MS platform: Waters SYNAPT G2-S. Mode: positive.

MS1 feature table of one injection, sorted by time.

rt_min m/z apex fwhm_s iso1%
13.27 834.1019 2.5e3 26 -
13.27 816.4134 2.3e3 26 -
13.33 277.1389 3.7e3 16 -
13.33 812.0339 2.9e3 26 -
13.33 793.5922 2.8e3 16 -
13.39 263.1601 3.3e3 21 -
13.54 834.2327 4.3e3 42 -
13.54 848.5580 3.9e3 33 -
13.54 834.3932 3.9e3 35 -
13.54 788.5160 3.0e3 43 -
13.62 808.3814 4.3e3 42 -
13.62 841.0053 3.9e3 51 -
13.62 615.3468 3.6e3 59 -
13.68 783.3837 6.4e3 30 -
13.68 769.5107 4.7e3 38 -
13.68 822.4456 4.4e3 30 -
13.68 786.6043 4.3e3 26 -
13.68 824.1501 3.9e3 26 -
13.68 825.0973 3.8e3 26 -
13.68 828.5076 3.5e3 47 -
13.68 832.7467 3.5e3 42 148
13.77 801.9577 6.8e3 17 -
13.77 846.4039 6.4e3 68 74
13.77 765.6406 6.4e3 21 -
13.77 767.0016 6.3e3 38 -
13.77 816.8990 5.0e3 30 -
13.77 767.3705 4.9e3 43 -
13.77 832.6469 4.7e3 21 -
13.77 801.3818 4.6e3 47 -
13.77 766.6304 4.4e3 21 132
13.77 796.1961 4.2e3 26 -
13.77 841.6506 3.9e3 30 -
13.77 846.5651 3.8e3 68 -
13.77 838.2102 3.6e3 42 -
13.77 838.3952 3.6e3 51 -
13.77 783.4227 3.6e3 47 -
13.77 827.9427 3.2e3 42 -
13.77 834.4295 2.9e3 38 -
13.77 809.9284 2.9e3 38 -
13.83 826.8447 6.5e3 33 -
13.83 786.1855 6.1e3 26 -
13.83 801.8138 5.6e3 26 -
13.83 842.3101 5.4e3 30 -
13.83 801.8619 5.1e3 30 -
13.83 827.8964 5.0e3 30 -
13.83 822.6872 4.9e3 35 -
13.83 785.3835 4.9e3 33 -
13.83 766.7560 4.8e3 21 -
13.83 842.2544 4.8e3 38 -
13.83 809.8599 4.2e3 54 -
13.83 807.1032 4.1e3 30 -
13.83 766.3671 4.1e3 30 108
13.83 841.7188 4.0e3 42 -
13.83 808.6247 4.0e3 42 -
13.83 849.8200 3.8e3 52 -
13.83 844.0513 3.7e3 47 -
13.83 809.1494 3.6e3 43 -
13.83 842.1890 3.0e3 30 -
13.83 847.6405 2.9e3 33 -
13.89 783.6164 6.4e3 21 -
13.89 839.6407 6.3e3 30 -
13.89 805.9967 6.2e3 42 -
13.89 764.1368 5.6e3 51 69
13.89 836.9902 5.5e3 43 -
13.89 785.5855 5.2e3 21 -
13.89 841.5515 5.2e3 42 -
13.89 840.5441 5.0e3 30 -
13.89 699.7123 4.4e3 30 -
13.89 834.8081 3.3e3 42 -
13.89 833.8768 3.2e3 59 -
13.97 730.1730 7.2e3 30 -
13.97 730.0056 6.6e3 30 -
13.97 840.6508 6.2e3 21 -
13.97 763.1444 6.1e3 26 -
13.97 841.4037 5.6e3 47 -
13.97 841.2963 5.2e3 47 -
13.97 801.6691 5.1e3 30 -
13.97 849.4070 4.8e3 64 -
13.97 838.1483 4.8e3 26 -
14.03 840.2959 5.9e3 51 -
14.03 810.3908 5.2e3 72 -
14.03 840.4081 4.9e3 47 -
14.03 809.7581 4.0e3 59 123
14.03 770.5136 3.7e3 30 -
14.03 756.0013 3.7e3 35 -
14.12 770.4710 5.2e3 21 -
14.12 809.0893 4.1e3 47 128
14.12 809.5448 3.8e3 47 -
14.12 809.6417 3.0e3 30 124
14.18 770.4157 5.0e3 37 -
14.18 771.2823 4.8e3 21 -
14.18 827.6468 4.7e3 42 -
14.18 840.1556 4.1e3 77 -
14.18 835.4163 3.3e3 16 -
14.18 842.0617 3.0e3 38 -
14.26 848.1583 2.8e3 63 -
14.26 810.7598 2.8e3 35 -
14.32 844.4879 3.0e3 47 -
14.32 845.9897 2.9e3 38 -
14.32 843.5150 2.9e3 68 -
14.32 814.3483 2.3e3 17 -
14.38 833.2333 4.0e3 47 -
14.38 821.3962 3.8e3 35 -
14.38 841.7979 3.0e3 30 -
14.47 679.2065 6.9e3 17 -
14.47 845.7618 4.6e3 59 66
14.47 759.2140 4.2e3 56 -
14.47 792.4184 4.0e3 26 -
14.47 808.8422 3.6e3 26 -
14.47 848.3522 3.5e3 54 -
14.47 769.5165 3.2e3 38 -
14.47 816.9957 3.2e3 26 -
14.47 830.4459 2.7e3 30 -
14.47 819.9993 2.6e3 37 -
14.53 841.4216 4.7e3 47 -
14.53 830.4323 4.2e3 38 -
14.53 810.0500 3.9e3 35 -
14.53 832.6392 3.6e3 30 -
14.61 769.3319 5.4e3 47 -
14.61 848.4136 4.9e3 33 -
14.61 845.8550 4.5e3 42 -
14.61 844.3003 2.7e3 42 -
14.67 769.4243 4.4e3 51 -
14.67 830.9919 4.2e3 43 -
14.67 833.4218 3.8e3 26 -
14.67 794.8987 3.8e3 63 -
14.67 806.4167 2.9e3 35 -
14.67 819.2453 2.8e3 47 -
14.67 820.9295 2.7e3 30 -
14.67 817.4362 2.4e3 33 -
14.75 769.1482 5.9e3 59 -
14.75 846.1526 5.7e3 119 -
14.75 770.3981 4.5e3 17 75
14.75 705.2195 4.2e3 38 -
14.75 848.4489 3.9e3 46 -
14.75 842.6541 3.2e3 35 -
14.75 830.2480 3.0e3 38 -
14.75 821.2398 2.9e3 38 -
14.75 771.4110 2.9e3 47 -
14.75 826.4316 2.3e3 25 -
14.81 846.0673 7.0e3 59 -
14.81 763.3798 4.2e3 51 -
14.81 822.5494 3.9e3 16 93
14.81 830.8731 3.5e3 42 -
14.81 842.0415 3.4e3 16 -
14.81 846.3652 3.1e3 71 -
14.81 824.4321 2.9e3 38 -
14.81 835.4234 2.9e3 47 -
14.81 831.9293 2.8e3 35 106
14.81 817.5826 2.4e3 38 -
14.88 769.2432 7.3e3 21 -
14.88 845.8659 6.7e3 35 -
14.88 769.3209 4.2e3 47 -
14.88 705.3031 3.9e3 56 -
14.88 848.2731 3.3e3 42 -
14.88 833.9877 3.2e3 38 -
14.88 830.7336 2.7e3 26 -
14.88 768.9741 2.7e3 30 -
14.88 714.0550 2.3e3 33 -
14.88 830.5929 2.2e3 30 -
14.96 768.9641 4.7e3 71 -
14.96 814.4220 4.1e3 38 -
14.96 819.2289 4.0e3 47 -
14.96 705.0483 3.7e3 54 -
15.02 769.2341 7.2e3 63 -
15.02 846.0526 5.5e3 81 -
15.02 769.1400 4.5e3 30 -
15.02 794.4215 4.0e3 17 94
15.02 831.1760 2.9e3 21 -
15.02 515.7652 2.9e3 25 -
15.02 832.3672 2.5e3 21 -
15.02 769.4115 2.5e3 38 -
15.10 829.0546 5.8e3 47 -
15.10 769.0563 5.4e3 64 -
15.10 814.2232 4.8e3 38 -
15.10 769.5092 4.2e3 22 -
15.10 828.3025 3.9e3 51 -
15.10 705.1350 3.5e3 66 -
15.10 798.1491 3.4e3 21 -
15.10 825.4108 3.3e3 38 -
15.10 828.6088 3.3e3 26 -
15.10 814.2471 3.0e3 47 -
15.10 797.9108 2.1e3 30 122
15.16 814.1337 7.1e3 50 -
15.16 813.9573 7.1e3 17 -
15.16 746.2117 6.7e3 16 91
15.16 828.8762 6.5e3 30 -
15.16 814.3239 5.9e3 34 -
15.16 845.9522 5.5e3 63 -
15.16 814.1474 5.5e3 52 -
15.16 814.4086 5.4e3 37 -
15.16 828.9742 4.6e3 43 -
15.16 828.6947 4.3e3 17 -
15.16 759.8798 3.8e3 33 -
15.16 759.7993 3.5e3 42 -
15.16 759.7159 3.4e3 16 125
15.16 689.1257 3.3e3 16 -
15.16 813.8646 3.1e3 34 -
15.16 764.7976 2.7e3 25 -
15.16 814.5009 2.5e3 25 -
